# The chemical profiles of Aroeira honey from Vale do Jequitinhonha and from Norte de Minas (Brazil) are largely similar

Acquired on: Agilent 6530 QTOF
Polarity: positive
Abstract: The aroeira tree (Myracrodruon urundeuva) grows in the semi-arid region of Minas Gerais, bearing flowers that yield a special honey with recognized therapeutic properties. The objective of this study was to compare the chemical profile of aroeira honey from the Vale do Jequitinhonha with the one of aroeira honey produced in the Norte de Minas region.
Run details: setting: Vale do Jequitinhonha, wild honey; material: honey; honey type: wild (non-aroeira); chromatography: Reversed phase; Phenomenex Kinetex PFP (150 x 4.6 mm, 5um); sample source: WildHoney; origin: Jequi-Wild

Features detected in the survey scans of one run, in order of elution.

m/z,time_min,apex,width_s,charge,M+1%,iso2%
379.207,6.24,1.4e3,9,-,-,-
122.056,6.24,1.1e3,8,-,-,-
320.110,6.24,9.1e2,6,-,-,-
311.133,6.25,3.0e3,8,-,-,-
112.956,6.25,1.8e3,8,-,-,-
441.799,6.25,1.3e3,9,-,-,-
219.049,6.25,9.6e2,5,-,-,-
356.133,6.25,8.8e2,6,-,-,-
414.270,6.26,1.3e3,27,-,-,-
350.122,6.26,9.7e2,8,-,-,-
382.148,6.27,1.5e3,25,-,-,-
193.929,6.28,1.1e3,33,-,-,-
219.045,6.28,1.1e3,4,-,-,-
314.096,6.28,1.1e3,6,-,-,-
245.080,6.28,1.0e3,4,-,-,-
160.076,6.29,1.8e3,5,-,-,-
329.073,6.29,1.1e3,4,-,-,-
243.940,6.29,9.0e2,22,-,-,-
130.029,6.29,8.8e2,14,-,-,-
128.952,6.30,2.9e3,13,-,-,-
119.049,6.30,1.2e3,19,-,-,-
157.134,6.30,9.1e2,3,-,-,-
244.942,6.31,1.9e3,57,-,-,-
207.031,6.31,9.9e2,22,-,-,-
122.052,6.32,9.3e2,3,-,-,-
342.154,6.33,1.5e3,15,-,-,-
132.102,6.33,1.4e3,7,-,-,-
445.795,6.34,1.2e3,19,-,-,-
303.148,6.34,9.9e2,5,-,-,-
109.944,6.34,8.8e2,14,-,-,-
314.093,6.34,1.5e3,6,-,-,-
315.101,6.34,9.7e2,6,-,-,-
149.056,6.35,1.6e3,7,-,-,-
441.802,6.35,1.2e3,48,-,-,-
216.980,6.35,1.1e3,10,-,-,-
234.149,6.36,1.7e3,25,-,-,-
219.049,6.36,1.3e3,10,-,-,-
329.141,6.36,1.1e3,7,-,-,-
223.063,6.36,1.0e3,15,-,-,-
153.139,6.36,8.7e2,18,-,-,-
